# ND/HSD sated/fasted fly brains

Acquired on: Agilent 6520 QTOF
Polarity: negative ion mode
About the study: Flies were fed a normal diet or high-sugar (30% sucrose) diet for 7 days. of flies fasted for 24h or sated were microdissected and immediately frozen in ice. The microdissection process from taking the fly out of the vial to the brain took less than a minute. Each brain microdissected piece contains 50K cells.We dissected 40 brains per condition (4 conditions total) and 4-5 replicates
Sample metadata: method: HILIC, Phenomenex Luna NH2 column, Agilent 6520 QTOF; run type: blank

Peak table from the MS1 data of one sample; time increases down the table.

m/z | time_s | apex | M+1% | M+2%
195.030 | 450 | 5.3e2 | - | -
176.926 | 451 | 6.1e2 | - | -
156.949 | 453 | 1.2e3 | - | -
253.017 | 453 | 7.4e2 | - | -
396.857 | 454 | 5.6e2 | - | -
156.947 | 455 | 1.1e3 | - | -
227.198 | 455 | 5.2e2 | - | -
261.055 | 456 | 7.4e2 | - | -
338.895 | 456 | 7.2e2 | - | -
259.920 | 458 | 6.0e2 | - | -
185.155 | 459 | 5.7e2 | - | -
249.026 | 462 | 1.2e3 | - | -
256.236 | 462 | 6.4e2 | - | -
287.911 | 462 | 5.2e2 | - | -
312.909 | 463 | 8.2e2 | - | -
417.071 | 463 | 6.8e2 | - | -
241.215 | 463 | 5.4e2 | - | -
233.926 | 464 | 7.5e2 | - | -
121.028 | 465 | 5.2e2 | - | -
352.850 | 467 | 6.8e2 | - | -
293.177 | 468 | 9.8e2 | - | -
254.956 | 468 | 6.1e2 | - | -
253.016 | 468 | 5.7e2 | - | -
335.900 | 469 | 6.9e2 | - | -
272.880 | 470 | 5.2e2 | - | -
969.002 | 471 | 8.3e2 | - | -
134.972 | 472 | 8.4e2 | - | -
257.923 | 472 | 7.3e2 | - | -
254.903 | 473 | 9.5e2 | - | -
380.902 | 473 | 5.2e2 | - | -
261.055 | 475 | 7.7e2 | - | -
135.970 | 475 | 6.2e2 | - | -
198.952 | 475 | 5.4e2 | - | -
285.044 | 476 | 1.1e3 | - | -
129.092 | 476 | 8.2e2 | - | -
119.976 | 477 | 1.2e3 | - | -
121.030 | 477 | 7.0e2 | - | -
908.054 | 477 | 5.7e2 | - | -
241.215 | 477 | 5.4e2 | - | -
330.981 | 477 | 5.3e2 | - | -
225.080 | 477 | 5.2e2 | - | -
254.907 | 478 | 7.2e2 | - | -
280.982 | 478 | 5.6e2 | - | -
396.864 | 479 | 7.4e2 | - | -
205.159 | 479 | 5.9e2 | - | -
227.199 | 480 | 6.6e2 | - | -
285.046 | 481 | 9.7e2 | - | -
234.925 | 481 | 8.5e2 | - | -
214.914 | 483 | 7.9e2 | - | -
235.181 | 484 | 7.9e2 | - | -
330.914 | 485 | 7.3e2 | - | -
211.064 | 485 | 5.4e2 | - | -
312.907 | 486 | 1.0e3 | - | -
199.169 | 486 | 7.4e2 | - | -
374.853 | 486 | 5.5e2 | - | -
234.919 | 487 | 8.0e2 | - | -
338.894 | 487 | 6.7e2 | - | -
121.031 | 487 | 6.5e2 | - | -
396.858 | 487 | 6.2e2 | - | -
275.103 | 487 | 5.9e2 | - | -
230.915 | 487 | 5.8e2 | - | -
310.899 | 488 | 1.1e3 | - | -
605.999 | 488 | 8.0e2 | - | -
120.036 | 488 | 7.9e2 | - | -
356.993 | 488 | 5.6e2 | - | -
212.073 | 488 | 5.2e2 | - | -
186.973 | 489 | 9.4e2 | - | -
112.986 | 489 | 6.6e2 | - | -
257.924 | 489 | 6.6e2 | - | -
388.813 | 489 | 5.8e2 | - | -
358.879 | 490 | 8.9e2 | - | -
254.903 | 490 | 8.2e2 | - | -
150.938 | 490 | 5.5e2 | - | -
138.943 | 491 | 6.9e2 | - | -
288.906 | 492 | 9.3e2 | - | -
234.924 | 492 | 9.2e2 | - | -
253.021 | 492 | 8.2e2 | - | -
233.926 | 492 | 7.2e2 | - | -
706.995 | 494 | 7.7e2 | - | -
352.855 | 494 | 7.6e2 | - | -
727.993 | 494 | 6.5e2 | - | -
272.880 | 494 | 5.7e2 | - | -
417.071 | 496 | 6.5e2 | - | -
122.967 | 496 | 5.5e2 | - | -
233.923 | 497 | 9.4e2 | - | -
881.023 | 497 | 6.9e2 | - | -
214.911 | 497 | 6.8e2 | - | -
212.912 | 498 | 7.2e2 | - | -
315.255 | 498 | 6.4e2 | - | -
288.909 | 499 | 1.1e3 | - | -
176.929 | 499 | 1.0e3 | - | -
227.203 | 499 | 7.2e2 | - | -
315.251 | 500 | 6.3e2 | - | -
338.898 | 500 | 5.5e2 | - | -
212.915 | 501 | 6.6e2 | - | -
180.034 | 501 | 5.7e2 | - | -
120.040 | 503 | 1.0e3 | - | -
263.041 | 503 | 5.4e2 | - | -
199.170 | 504 | 8.0e2 | - | -
293.174 | 506 | 5.9e2 | - | -
386.819 | 506 | 5.3e2 | - | -
396.864 | 507 | 8.8e2 | - | -
271.083 | 507 | 6.5e2 | - | -
335.901 | 508 | 1.0e3 | - | -
396.859 | 509 | 8.0e2 | - | -
338.895 | 509 | 6.1e2 | - | -
1010.022 | 509 | 5.7e2 | - | -
205.159 | 509 | 5.5e2 | - | -
259.923 | 510 | 5.9e2 | - | -
225.080 | 510 | 5.7e2 | - | -
94.980 | 511 | 6.9e2 | - | -
356.992 | 511 | 6.0e2 | - | -
256.236 | 511 | 5.2e2 | - | -
261.060 | 512 | 8.8e2 | - | -
241.216 | 512 | 5.4e2 | - | -
605.996 | 512 | 5.3e2 | - | -
332.903 | 512 | 5.3e2 | - | -
352.857 | 513 | 7.4e2 | - | -
120.038 | 514 | 8.6e2 | - | -
417.075 | 516 | 6.3e2 | - | -
253.019 | 517 | 8.7e2 | - | -
114.926 | 517 | 7.2e2 | - | -
176.928 | 517 | 7.0e2 | - | -
138.018 | 518 | 6.0e2 | - | -
152.935 | 518 | 5.5e2 | - | -
337.898 | 519 | 9.8e2 | - | -
227.200 | 519 | 8.6e2 | - | -
257.926 | 519 | 7.5e2 | - | -
209.068 | 520 | 8.4e2 | - | -
330.979 | 520 | 5.9e2 | - | -
294.886 | 520 | 5.2e2 | - | -
358.881 | 521 | 6.2e2 | - | -
310.901 | 522 | 7.6e2 | - | -
214.911 | 522 | 7.6e2 | - | -
152.034 | 522 | 6.4e2 | - | -
330.917 | 523 | 6.8e2 | - | -
233.047 | 524 | 1.1e3 | - | -
330.912 | 525 | 7.6e2 | - | -
254.958 | 525 | 7.3e2 | - | -
115.076 | 526 | 1.1e3 | - | -
293.889 | 526 | 5.1e2 | - | -
272.884 | 527 | 6.3e2 | - | -
312.987 | 527 | 5.7e2 | - | -
417.081 | 527 | 5.6e2 | - | -
807.988 | 528 | 1.1e3 | - | -
120.039 | 528 | 1.1e3 | - | -
968.995 | 528 | 1.1e3 | - | -
958.973 | 528 | 1.0e3 | - | -
1010.027 | 528 | 9.3e2 | - | -
261.062 | 528 | 9.0e2 | - | -
605.998 | 528 | 8.1e2 | - | -
1016.991 | 528 | 7.9e2 | - | -
256.233 | 528 | 7.1e2 | - | -
257.921 | 528 | 6.1e2 | - | -
253.022 | 531 | 7.3e2 | - | -
288.909 | 532 | 1.1e3 | - | -
119.976 | 532 | 5.8e2 | - | -
315.253 | 532 | 5.1e2 | - | -
249.028 | 534 | 1.2e3 | - | -
192.900 | 534 | 1.2e3 | - | -
280.982 | 534 | 5.5e2 | - | -
230.988 | 534 | 5.3e2 | - | -
225.080 | 534 | 5.3e2 | - | -
230.916 | 534 | 5.2e2 | - | -
186.973 | 535 | 8.9e2 | - | -
138.939 | 535 | 7.3e2 | - | -
380.899 | 535 | 5.5e2 | - | -
261.056 | 536 | 9.3e2 | - | -
177.042 | 537 | 1.2e3 | - | -
233.924 | 537 | 1.0e3 | - | -
358.878 | 537 | 9.1e2 | - | -
205.161 | 537 | 5.6e2 | - | -
122.966 | 537 | 5.5e2 | - | -
352.854 | 538 | 6.9e2 | - | -
186.973 | 539 | 9.9e2 | - | -
119.976 | 539 | 7.6e2 | - | -
396.857 | 539 | 6.0e2 | - | -
271.084 | 539 | 5.5e2 | - | -
254.903 | 544 | 7.3e2 | - | -
135.970 | 544 | 6.2e2 | - | -
177.038 | 545 | 7.5e2 | - | -
235.179 | 545 | 7.1e2 | - | -
958.981 | 547 | 8.9e2 | - | -
284.266 | 547 | 5.5e2 | - | -
150.938 | 547 | 5.4e2 | - | -
176.928 | 548 | 1.0e3 | - | -
253.018 | 548 | 8.1e2 | - | -
129.091 | 549 | 8.9e2 | - | -
256.235 | 549 | 7.1e2 | - | -
388.813 | 550 | 6.0e2 | - | -
358.872 | 551 | 5.9e2 | - | -
293.175 | 551 | 5.3e2 | - | -
435.086 | 553 | 8.0e2 | - | -
396.853 | 553 | 6.2e2 | - | -
330.973 | 553 | 5.8e2 | - | -
281.249 | 553 | 5.3e2 | - | -
417.073 | 554 | 5.6e2 | - | -
121.027 | 556 | 7.3e2 | - | -
150.935 | 556 | 5.9e2 | - | -
259.921 | 558 | 6.5e2 | - | -
